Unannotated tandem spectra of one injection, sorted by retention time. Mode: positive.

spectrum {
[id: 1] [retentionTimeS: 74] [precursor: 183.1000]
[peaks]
141.9575 [1000]
159.9667 [595]
97.9675 [437]
162.0087 [306]
178.9825 [274]
125.9820 [270]
177.0993 [254]
99.9630 [238]
131.9824 [234]
143.0008 [234]
113.9639 [230]
109.0653 [226]
178.0052 [226]
177.9743 [222]
165.0928 [206]
98.9737 [190]
137.9869 [163]
84.9553 [159]
}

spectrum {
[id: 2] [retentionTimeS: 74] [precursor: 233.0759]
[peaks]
173.0749 [1000]
233.0769 [879]
223.1181 [629]
199.1420 [532]
217.1077 [484]
126.9724 [476]
205.0025 [476]
206.0028 [460]
119.0885 [452]
111.0548 [427]
207.0570 [395]
213.0785 [363]
130.0007 [347]
173.9836 [282]
208.9693 [266]
209.0325 [169]
172.0460 [161]
113.0433 [48]
}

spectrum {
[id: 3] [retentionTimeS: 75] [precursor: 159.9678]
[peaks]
97.9642 [1000]
141.9578 [763]
113.0983 [519]
138.0570 [504]
113.9611 [489]
159.9693 [481]
143.9985 [435]
97.9913 [427]
105.0261 [412]
125.0889 [351]
155.9765 [336]
142.0965 [305]
129.0370 [290]
}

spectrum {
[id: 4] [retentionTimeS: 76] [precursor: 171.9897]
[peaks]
125.9865 [1000]
87.0476 [956]
150.0129 [926]
153.0952 [882]
114.0911 [853]
131.0204 [853]
98.0071 [794]
150.9725 [794]
131.0432 [765]
148.0122 [750]
126.0936 [735]
113.0264 [632]
143.9962 [632]
132.0029 [618]
125.0955 [603]
153.0583 [559]
135.1089 [500]
130.0143 [471]
}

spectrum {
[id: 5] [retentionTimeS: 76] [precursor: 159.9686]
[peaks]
159.9678 [1000]
143.1125 [565]
133.0625 [558]
97.9697 [500]
115.0985 [492]
131.9741 [467]
146.0549 [467]
141.9606 [459]
100.9992 [443]
142.0965 [434]
123.0805 [426]
95.0837 [385]
113.9646 [369]
146.9572 [361]
125.9775 [197]
}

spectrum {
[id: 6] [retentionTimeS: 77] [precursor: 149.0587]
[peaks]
113.9582 [1000]
131.0136 [1000]
131.9345 [1000]
}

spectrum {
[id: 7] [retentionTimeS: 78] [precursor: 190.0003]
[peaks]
166.9840 [1000]
167.9736 [975]
148.0257 [622]
149.9365 [622]
188.0357 [622]
169.0608 [588]
121.9783 [471]
131.9484 [437]
102.9707 [420]
113.0224 [420]
148.9790 [328]
167.9435 [328]
172.9837 [311]
144.0155 [294]
156.1159 [277]
172.9575 [277]
133.0949 [235]
84.9518 [151]
}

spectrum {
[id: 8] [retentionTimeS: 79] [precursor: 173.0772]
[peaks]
173.0785 [1000]
95.0872 [231]
144.9976 [224]
155.1013 [189]
109.1257 [185]
127.0824 [174]
88.0130 [167]
154.9977 [167]
138.0642 [157]
150.0144 [157]
114.0942 [107]
}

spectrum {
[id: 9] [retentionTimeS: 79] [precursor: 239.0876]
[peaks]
239.0897 [1000]
85.1058 [368]
220.0174 [292]
158.1267 [288]
97.0658 [260]
125.0980 [250]
180.1416 [241]
99.0867 [226]
165.0221 [226]
}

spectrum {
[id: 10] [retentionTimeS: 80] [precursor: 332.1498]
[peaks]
149.0582 [1000]
119.0541 [676]
147.9932 [648]
182.1215 [602]
308.2446 [574]
293.1100 [565]
149.0883 [509]
317.2653 [509]
150.0634 [481]
308.9745 [435]
293.2734 [389]
271.9035 [380]
231.9096 [278]
291.2513 [204]
174.1308 [176]
229.0667 [167]
158.0294 [56]
}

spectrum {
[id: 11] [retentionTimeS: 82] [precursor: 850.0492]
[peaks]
808.0039 [1000]
850.0522 [890]
809.0110 [513]
243.9373 [261]
344.9636 [261]
369.9150 [230]
676.1060 [201]
694.0092 [192]
337.9513 [186]
601.1606 [179]
596.0877 [176]
196.9712 [173]
675.9791 [173]
295.1791 [167]
336.9434 [167]
226.9083 [164]
635.9683 [160]
287.9964 [157]
}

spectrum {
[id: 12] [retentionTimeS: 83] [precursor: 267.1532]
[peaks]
267.1530 [1000]
115.0709 [508]
222.0240 [453]
259.0487 [367]
209.0730 [352]
180.9481 [336]
148.1164 [320]
245.0346 [305]
178.9641 [273]
202.8963 [273]
}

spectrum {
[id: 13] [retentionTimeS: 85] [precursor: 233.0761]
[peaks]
233.0798 [1000]
172.0122 [489]
203.1057 [430]
187.0173 [415]
174.1147 [407]
217.0992 [370]
217.1428 [370]
198.1502 [348]
193.1453 [326]
216.1480 [326]
217.1091 [296]
197.1692 [289]
216.0486 [289]
}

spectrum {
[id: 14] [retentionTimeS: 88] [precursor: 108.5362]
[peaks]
98.0130 [1000]
96.9375 [586]
86.9994 [453]
98.9955 [120]
}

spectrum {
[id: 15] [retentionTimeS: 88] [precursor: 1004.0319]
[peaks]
943.9993 [1000]
789.9418 [360]
762.6703 [312]
944.9887 [312]
189.0481 [306]
384.0833 [306]
405.1810 [306]
820.5256 [290]
85.0836 [280]
81.0188 [263]
854.0298 [242]
913.6459 [242]
889.7751 [237]
417.2580 [231]
881.1094 [226]
711.1221 [220]
957.9619 [220]
786.4091 [204]
}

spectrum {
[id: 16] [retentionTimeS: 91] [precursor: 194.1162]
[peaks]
194.1197 [1000]
136.0696 [469]
89.0586 [427]
174.9817 [427]
132.1380 [385]
138.0619 [336]
170.9503 [336]
131.0047 [329]
133.0903 [329]
135.0398 [329]
148.9790 [315]
177.0149 [287]
182.0436 [245]
155.0645 [119]
}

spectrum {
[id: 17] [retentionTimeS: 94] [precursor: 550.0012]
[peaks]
526.9707 [1000]
525.9698 [493]
95.0096 [480]
540.4935 [480]
117.9612 [474]
526.5134 [460]
374.9329 [428]
451.5199 [428]
360.9545 [395]
179.0147 [362]
341.9427 [362]
297.2319 [355]
360.9092 [349]
537.0006 [335]
355.0119 [329]
281.1589 [322]
322.9270 [322]
314.8582 [309]
}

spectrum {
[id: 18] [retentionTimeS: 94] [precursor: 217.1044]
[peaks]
217.1054 [1000]
111.0466 [199]
199.0889 [199]
201.1840 [180]
105.0324 [165]
163.0285 [165]
126.0045 [158]
155.0719 [158]
157.0835 [143]
173.0803 [139]
136.8290 [94]
165.1139 [75]
}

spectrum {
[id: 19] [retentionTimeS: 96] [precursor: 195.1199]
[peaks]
136.0753 [1000]
151.0730 [335]
188.0575 [298]
195.1233 [282]
161.0548 [277]
130.9615 [271]
177.1260 [255]
159.1131 [234]
177.0705 [229]
105.0915 [218]
135.0444 [90]
131.9780 [85]
132.1768 [59]
}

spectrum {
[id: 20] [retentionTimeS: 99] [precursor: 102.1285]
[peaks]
88.0219 [1000]
97.0282 [765]
91.0256 [400]
102.1255 [360]
100.0291 [333]
79.0185 [311]
88.9460 [133]
96.8945 [53]
}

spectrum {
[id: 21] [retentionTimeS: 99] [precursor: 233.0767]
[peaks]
173.0761 [1000]
233.0748 [822]
101.0551 [610]
143.9890 [542]
179.9998 [508]
217.1368 [508]
169.1199 [500]
197.0714 [475]
172.0721 [466]
84.9663 [458]
223.0230 [441]
203.0376 [407]
217.0983 [398]
119.0798 [390]
205.0139 [390]
155.0890 [356]
215.0941 [271]
155.0593 [186]
}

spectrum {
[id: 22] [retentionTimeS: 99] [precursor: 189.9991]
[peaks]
167.9776 [1000]
162.0627 [714]
142.0586 [564]
179.0117 [543]
158.0489 [493]
147.0488 [421]
125.9839 [350]
137.0055 [343]
167.0710 [343]
155.1038 [329]
126.9791 [279]
190.0004 [264]
172.1373 [243]
171.9208 [221]
172.1555 [207]
172.1790 [186]
}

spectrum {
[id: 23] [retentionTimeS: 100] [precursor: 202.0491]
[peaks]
202.0497 [1000]
126.1003 [512]
162.0101 [457]
160.1199 [411]
184.1440 [395]
162.9953 [388]
180.0159 [372]
137.0986 [357]
85.9642 [349]
184.9704 [341]
185.1083 [248]
182.9832 [140]
}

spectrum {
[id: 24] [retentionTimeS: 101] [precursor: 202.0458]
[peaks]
202.0455 [1000]
149.0928 [694]
198.1417 [676]
115.9745 [583]
177.9787 [537]
97.9913 [528]
90.9765 [519]
180.0132 [519]
113.0158 [454]
171.1164 [417]
162.0045 [398]
143.9866 [370]
116.9786 [315]
84.9626 [139]
193.9916 [139]
}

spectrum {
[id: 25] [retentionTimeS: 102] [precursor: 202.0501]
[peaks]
128.9604 [1000]
139.9721 [982]
178.0320 [982]
116.0004 [963]
115.9854 [927]
174.0573 [927]
195.0066 [909]
127.0712 [872]
167.1098 [618]
143.9940 [327]
109.0945 [309]
160.0020 [218]
}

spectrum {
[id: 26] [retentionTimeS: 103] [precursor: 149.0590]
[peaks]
131.0716 [1000]
102.0167 [893]
106.0330 [786]
132.0060 [738]
149.0577 [690]
121.0316 [631]
105.0283 [548]
122.0199 [512]
130.0145 [381]
126.9546 [71]
}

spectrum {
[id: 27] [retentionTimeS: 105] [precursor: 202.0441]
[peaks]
202.0455 [1000]
184.9678 [516]
180.0374 [438]
186.0509 [423]
137.0499 [415]
143.9915 [415]
162.9955 [408]
180.0080 [400]
200.1308 [385]
185.0517 [362]
99.0450 [354]
126.1294 [346]
145.0071 [315]
133.0092 [308]
188.9962 [308]
}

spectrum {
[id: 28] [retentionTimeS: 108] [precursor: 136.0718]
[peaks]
136.0729 [1000]
134.0344 [651]
91.0525 [642]
124.0529 [486]
}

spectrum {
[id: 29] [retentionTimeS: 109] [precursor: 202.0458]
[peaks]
202.0483 [1000]
111.1157 [600]
131.9712 [584]
179.1131 [531]
143.9940 [454]
161.8555 [446]
127.1137 [438]
184.9545 [423]
115.9768 [377]
200.2378 [369]
180.0295 [354]
97.0962 [346]
162.0040 [308]
177.9763 [300]
114.9664 [269]
183.1798 [246]
157.9892 [185]
95.0891 [123]
}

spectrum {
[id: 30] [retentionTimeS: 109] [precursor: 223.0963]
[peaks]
201.1107 [1000]
95.0504 [974]
181.0284 [792]
150.0314 [740]
141.9601 [701]
200.9529 [675]
107.1104 [649]
98.9719 [636]
163.0375 [584]
159.9718 [545]
147.1189 [532]
195.1231 [299]
}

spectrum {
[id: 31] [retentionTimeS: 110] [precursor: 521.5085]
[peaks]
498.4700 [1000]
498.5011 [748]
313.2063 [542]
451.5033 [450]
307.1600 [435]
291.2274 [420]
478.2414 [412]
275.9337 [405]
507.5338 [405]
337.1038 [397]
209.0645 [389]
407.9836 [389]
499.0072 [382]
498.5677 [359]
168.9833 [351]
479.0024 [351]
502.8780 [336]
490.6805 [313]
}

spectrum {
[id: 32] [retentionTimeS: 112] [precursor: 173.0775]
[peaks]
132.0030 [1000]
173.0778 [676]
149.9340 [473]
125.9844 [419]
150.0179 [399]
87.0589 [392]
88.0148 [385]
100.0844 [385]
120.9791 [385]
127.8274 [378]
99.0866 [372]
109.1008 [351]
128.0253 [331]
159.0078 [318]
107.0816 [311]
119.0844 [311]
155.0694 [311]
155.1115 [291]
}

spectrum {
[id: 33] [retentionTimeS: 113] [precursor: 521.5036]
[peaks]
498.4925 [1000]
341.8584 [527]
74.9273 [512]
212.0876 [472]
431.1048 [472]
507.5250 [457]
338.1014 [449]
130.9956 [417]
365.9269 [409]
321.9199 [378]
389.9147 [378]
373.0034 [346]
443.4799 [323]
519.2626 [315]
507.9862 [307]
333.0215 [205]
416.8406 [205]
478.3935 [173]
}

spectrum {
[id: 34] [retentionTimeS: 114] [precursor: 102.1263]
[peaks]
88.0227 [1000]
79.0180 [927]
102.1257 [694]
97.0277 [617]
84.9620 [456]
100.0301 [417]
89.0211 [311]
87.9925 [53]
}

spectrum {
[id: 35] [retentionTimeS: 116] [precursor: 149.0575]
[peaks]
149.0558 [1000]
106.9888 [518]
131.9980 [404]
138.0545 [337]
136.9938 [331]
121.0619 [319]
108.9822 [301]
115.0045 [265]
116.9290 [102]
}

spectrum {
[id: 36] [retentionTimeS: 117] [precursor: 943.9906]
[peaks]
943.9900 [1000]
464.4735 [132]
775.4438 [124]
610.7907 [115]
658.9416 [115]
289.9259 [109]
830.8021 [97]
694.8314 [95]
699.7762 [95]
709.0355 [95]
940.9466 [95]
923.7508 [93]
334.8775 [91]
423.8133 [87]
828.3286 [87]
685.2753 [85]
789.1323 [85]
811.4689 [85]
}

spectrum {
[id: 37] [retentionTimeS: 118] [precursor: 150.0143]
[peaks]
150.0113 [1000]
87.0484 [595]
123.0232 [579]
105.0316 [562]
146.0262 [537]
147.0634 [471]
131.0478 [455]
128.0174 [421]
91.0505 [405]
132.0072 [322]
146.0983 [141]
}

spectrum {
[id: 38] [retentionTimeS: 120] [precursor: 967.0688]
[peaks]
922.0062 [1000]
923.0156 [794]
370.9711 [575]
677.9724 [521]
321.9312 [514]
233.0855 [493]
365.1362 [466]
411.9399 [425]
319.9380 [390]
181.0766 [377]
318.9704 [370]
320.8584 [356]
815.5460 [343]
750.8375 [336]
523.9385 [329]
790.9711 [329]
923.9930 [329]
734.9462 [315]
}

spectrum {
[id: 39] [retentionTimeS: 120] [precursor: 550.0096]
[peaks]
527.5120 [1000]
161.0018 [551]
233.0673 [508]
266.1193 [508]
491.2176 [508]
331.2100 [483]
460.4767 [475]
158.9652 [466]
531.4687 [466]
337.1076 [458]
491.8654 [458]
114.0921 [449]
527.0236 [441]
518.9996 [432]
454.9310 [424]
526.9788 [424]
482.0830 [415]
530.5022 [407]
}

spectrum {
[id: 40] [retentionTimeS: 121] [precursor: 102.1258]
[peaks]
88.0238 [1000]
79.0162 [594]
102.1273 [497]
97.0291 [473]
91.0267 [309]
84.9683 [185]
87.9869 [100]
88.0801 [42]
}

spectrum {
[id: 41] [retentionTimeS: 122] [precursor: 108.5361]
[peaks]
98.5104 [1000]
}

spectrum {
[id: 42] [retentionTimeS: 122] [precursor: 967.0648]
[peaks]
922.0076 [1000]
923.0145 [498]
769.9733 [237]
548.6486 [230]
717.3066 [226]
861.5644 [222]
80.9437 [218]
943.2714 [218]
466.8974 [210]
565.9631 [206]
519.0175 [198]
222.9787 [195]
529.9069 [195]
232.9306 [183]
790.8087 [183]
247.9308 [171]
564.8303 [171]
341.2445 [167]
}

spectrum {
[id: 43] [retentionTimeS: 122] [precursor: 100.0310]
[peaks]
97.0257 [1000]
90.0065 [585]
97.0746 [514]
88.0223 [423]
}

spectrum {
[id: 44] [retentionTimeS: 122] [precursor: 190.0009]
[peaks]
139.9844 [1000]
179.0838 [788]
108.9409 [682]
143.9987 [655]
167.9751 [655]
155.1040 [549]
129.9760 [504]
144.9927 [425]
125.9870 [407]
166.0014 [398]
166.0219 [398]
163.0082 [372]
149.9632 [363]
113.0624 [319]
148.9498 [319]
171.9914 [310]
171.1062 [301]
144.9568 [212]
}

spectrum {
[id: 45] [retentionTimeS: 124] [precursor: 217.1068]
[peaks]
217.1038 [1000]
205.1453 [534]
183.1423 [519]
154.0242 [474]
114.0921 [421]
178.0267 [406]
129.9783 [391]
185.1844 [361]
173.0789 [331]
174.9948 [316]
162.0074 [286]
205.0428 [278]
125.0913 [241]
194.9872 [203]
141.0867 [188]
191.0132 [158]
}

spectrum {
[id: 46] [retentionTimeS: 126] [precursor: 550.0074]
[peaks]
526.9942 [1000]
337.0381 [678]
487.2556 [593]
527.4933 [576]
526.5076 [568]
531.5121 [568]
251.1148 [551]
232.9184 [534]
540.5302 [508]
414.9792 [491]
519.0109 [483]
133.9791 [475]
393.8612 [441]
384.7812 [432]
442.9897 [432]
166.0244 [424]
290.9286 [407]
515.4728 [398]
}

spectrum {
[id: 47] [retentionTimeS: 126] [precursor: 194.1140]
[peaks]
194.1122 [1000]
176.1483 [517]
135.0441 [342]
174.0099 [335]
136.0673 [329]
89.0566 [295]
}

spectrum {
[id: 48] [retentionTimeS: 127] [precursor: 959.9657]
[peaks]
959.9609 [1000]
957.9947 [702]
575.7531 [575]
957.9559 [567]
941.5620 [475]
552.9870 [447]
496.4650 [433]
559.8519 [369]
950.6420 [362]
516.4931 [354]
950.4459 [354]
560.1436 [340]
655.9797 [333]
663.4445 [326]
721.9080 [326]
812.6297 [319]
877.6078 [312]
434.8931 [298]
}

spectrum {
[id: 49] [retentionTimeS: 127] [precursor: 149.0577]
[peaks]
105.0322 [1000]
140.0354 [973]
114.0622 [960]
84.9590 [842]
132.0024 [763]
139.0491 [658]
118.0323 [487]
128.9806 [395]
138.9929 [224]
149.0554 [158]
}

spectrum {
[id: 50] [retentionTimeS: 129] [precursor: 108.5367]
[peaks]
98.5118 [1000]
87.0061 [503]
87.6609 [413]
97.5099 [413]
85.2011 [364]
}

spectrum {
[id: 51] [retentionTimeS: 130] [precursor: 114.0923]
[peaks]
114.0906 [1000]
81.0153 [115]
111.9976 [115]
}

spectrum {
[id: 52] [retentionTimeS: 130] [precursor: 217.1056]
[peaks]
217.1053 [1000]
191.0325 [453]
195.0483 [418]
137.0617 [406]
155.0708 [376]
123.0829 [323]
130.0169 [318]
170.0523 [306]
199.1255 [282]
194.9261 [276]
175.0001 [265]
173.0735 [259]
154.9878 [229]
141.0041 [224]
180.9456 [224]
}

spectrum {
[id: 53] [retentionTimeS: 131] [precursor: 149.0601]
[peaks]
149.0567 [1000]
86.0139 [736]
134.9379 [689]
132.0043 [540]
}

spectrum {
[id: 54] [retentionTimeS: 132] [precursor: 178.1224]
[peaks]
119.0481 [1000]
125.8638 [757]
176.0532 [722]
150.0799 [504]
120.0536 [461]
147.0464 [435]
132.0006 [365]
150.0218 [365]
115.9852 [130]
}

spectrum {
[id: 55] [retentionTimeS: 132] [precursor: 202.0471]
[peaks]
143.9908 [1000]
202.0465 [973]
149.1025 [652]
151.0653 [616]
131.9776 [589]
160.9587 [589]
138.9928 [509]
162.0010 [509]
185.1137 [509]
153.9745 [420]
139.0772 [393]
160.9789 [339]
159.9716 [330]
200.2318 [268]
200.1193 [188]
103.0835 [161]
97.1019 [134]
}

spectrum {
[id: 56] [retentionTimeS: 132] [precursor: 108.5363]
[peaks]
87.0043 [1000]
98.0109 [667]
96.0100 [553]
92.0451 [272]
93.9352 [193]
88.0389 [140]
}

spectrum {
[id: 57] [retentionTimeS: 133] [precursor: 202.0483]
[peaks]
113.9645 [1000]
155.9690 [968]
137.0474 [936]
101.9423 [889]
143.9937 [809]
134.9817 [778]
123.1179 [746]
171.0487 [714]
162.0070 [667]
185.1082 [667]
97.9893 [540]
186.1076 [206]
}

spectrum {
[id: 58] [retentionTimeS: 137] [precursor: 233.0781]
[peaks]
233.0741 [1000]
195.0672 [610]
179.1793 [542]
223.0704 [534]
143.0173 [525]
158.9975 [483]
121.0992 [475]
167.0658 [365]
116.9656 [339]
217.1045 [322]
226.0613 [288]
215.0620 [280]
187.9807 [119]
}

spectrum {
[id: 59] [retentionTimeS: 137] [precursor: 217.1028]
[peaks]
217.1028 [1000]
105.0362 [728]
113.9942 [675]
96.0879 [553]
192.9987 [491]
191.0127 [456]
152.0148 [438]
201.0145 [438]
206.0362 [438]
197.0128 [430]
135.0788 [404]
165.0957 [360]
173.0774 [342]
137.0986 [298]
158.9097 [263]
140.9802 [132]
173.0146 [114]
}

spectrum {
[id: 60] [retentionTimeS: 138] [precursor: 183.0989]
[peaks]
97.9674 [1000]
159.9668 [896]
141.9550 [750]
113.9602 [569]
162.0038 [569]
179.9783 [535]
97.9951 [517]
123.0394 [509]
97.0646 [474]
136.1134 [466]
114.9661 [396]
137.0473 [396]
109.1025 [388]
163.8159 [379]
130.9019 [336]
118.9409 [302]
143.9530 [267]
180.0077 [267]
}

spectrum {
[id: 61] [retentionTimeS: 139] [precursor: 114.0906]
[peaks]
114.0917 [1000]
75.0304 [99]
}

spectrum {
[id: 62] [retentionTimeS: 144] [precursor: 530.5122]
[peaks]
507.4884 [1000]
472.9648 [583]
395.4844 [521]
428.8208 [438]
521.0120 [424]
188.0764 [417]
247.0832 [361]
214.9836 [354]
280.1131 [354]
462.7101 [354]
467.0176 [326]
239.0810 [312]
486.9924 [312]
519.0064 [312]
440.2076 [306]
524.1840 [299]
489.3378 [292]
202.0561 [285]
}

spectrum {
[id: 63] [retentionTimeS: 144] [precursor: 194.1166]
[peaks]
194.1200 [1000]
192.0915 [529]
100.9873 [452]
182.1024 [452]
140.0284 [388]
167.9794 [382]
87.0440 [376]
136.0696 [376]
170.9866 [369]
89.0566 [363]
144.0440 [357]
147.9881 [357]
133.0836 [268]
177.1127 [268]
90.0084 [223]
190.2445 [191]
153.1297 [38]
}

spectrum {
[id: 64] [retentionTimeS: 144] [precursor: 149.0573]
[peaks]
149.0592 [1000]
88.0129 [776]
76.0343 [672]
121.0359 [672]
}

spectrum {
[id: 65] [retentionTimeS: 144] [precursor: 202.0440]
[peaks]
99.0648 [1000]
161.9971 [984]
138.9869 [967]
102.0930 [917]
197.1330 [917]
180.0116 [900]
185.1220 [850]
159.9667 [833]
143.9963 [733]
185.1031 [733]
161.0118 [667]
177.9788 [667]
187.0963 [667]
153.0928 [617]
169.0788 [183]
123.8780 [100]
}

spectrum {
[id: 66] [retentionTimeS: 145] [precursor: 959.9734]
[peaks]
959.9597 [1000]
957.9779 [683]
940.9901 [584]
628.2664 [500]
958.0218 [500]
498.5138 [479]
894.4366 [479]
507.5297 [444]
674.1224 [444]
367.9676 [437]
735.1559 [437]
942.4961 [423]
601.9698 [416]
950.4988 [416]
799.0250 [408]
775.0121 [401]
441.4973 [394]
830.7104 [394]
}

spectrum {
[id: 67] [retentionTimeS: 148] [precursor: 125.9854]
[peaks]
84.9594 [1000]
88.0259 [713]
120.9812 [451]
124.0328 [443]
}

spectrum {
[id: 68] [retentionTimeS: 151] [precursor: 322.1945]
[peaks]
322.1953 [1000]
193.1355 [447]
145.0594 [272]
123.1133 [268]
202.1037 [260]
187.0387 [248]
260.1090 [244]
145.0115 [228]
242.0155 [211]
165.0956 [207]
102.0876 [203]
302.9751 [203]
233.0817 [195]
99.0468 [183]
239.1111 [175]
225.0072 [167]
259.0448 [167]
301.1785 [163]
}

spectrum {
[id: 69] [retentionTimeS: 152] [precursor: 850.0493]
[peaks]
808.0046 [1000]
850.0372 [603]
248.9092 [295]
503.0869 [254]
543.9540 [190]
232.9283 [184]
808.9756 [175]
339.9200 [167]
365.9911 [167]
471.9752 [167]
277.9514 [164]
563.9600 [164]
332.9776 [161]
807.7720 [161]
245.9451 [152]
407.0520 [152]
472.8999 [152]
451.9290 [149]
}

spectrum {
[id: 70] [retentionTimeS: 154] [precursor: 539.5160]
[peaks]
507.4957 [1000]
498.4843 [902]
461.9885 [510]
507.3414 [477]
337.1201 [458]
508.4883 [431]
395.4804 [418]
233.9180 [412]
395.9952 [412]
319.9324 [405]
483.1097 [399]
509.9777 [399]
172.0595 [392]
460.4900 [366]
318.9920 [340]
518.9865 [340]
297.9661 [327]
416.0294 [327]
}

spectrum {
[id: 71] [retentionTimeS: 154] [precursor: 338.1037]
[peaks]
290.7257 [1000]
293.1815 [739]
87.0423 [630]
289.0503 [609]
121.0667 [587]
231.1776 [576]
297.0575 [522]
256.0534 [435]
277.0610 [424]
263.1252 [391]
331.1995 [391]
269.0527 [348]
293.2427 [304]
291.1021 [283]
206.9202 [250]
321.1758 [239]
320.9335 [163]
229.0938 [130]
}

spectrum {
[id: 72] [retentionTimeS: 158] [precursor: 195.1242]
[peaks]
173.0567 [1000]
182.1077 [920]
165.0678 [787]
135.0442 [760]
114.1259 [680]
174.0754 [680]
176.0771 [680]
179.1130 [653]
159.0102 [613]
169.0451 [506]
170.9761 [347]
163.0741 [333]
}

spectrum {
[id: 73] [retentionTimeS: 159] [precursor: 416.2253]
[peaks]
416.2286 [1000]
149.0251 [385]
371.2010 [331]
317.1093 [280]
318.9776 [251]
155.0769 [243]
159.0655 [239]
414.3481 [234]
255.0109 [230]
123.1154 [218]
243.1464 [218]
237.0782 [213]
294.0907 [213]
225.1123 [209]
298.9343 [205]
320.1361 [205]
135.0698 [201]
216.1243 [197]
}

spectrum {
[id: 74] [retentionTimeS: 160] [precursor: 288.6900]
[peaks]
202.1049 [1000]
145.0503 [497]
104.0324 [483]
232.9308 [444]
179.0972 [424]
243.1464 [411]
97.0629 [384]
171.0465 [384]
123.1120 [371]
287.1067 [364]
220.9383 [338]
221.0743 [338]
203.0238 [311]
284.6866 [298]
209.1277 [292]
243.0596 [292]
144.0035 [271]
231.0414 [271]
}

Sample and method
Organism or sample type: Homo sapiens
MS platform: maXis
Run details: extract: ethanol-water (1:1); method: C18 reverse phase, ESI positive, maXis Impact HD; material: skin swab, pinky finger
Dataset: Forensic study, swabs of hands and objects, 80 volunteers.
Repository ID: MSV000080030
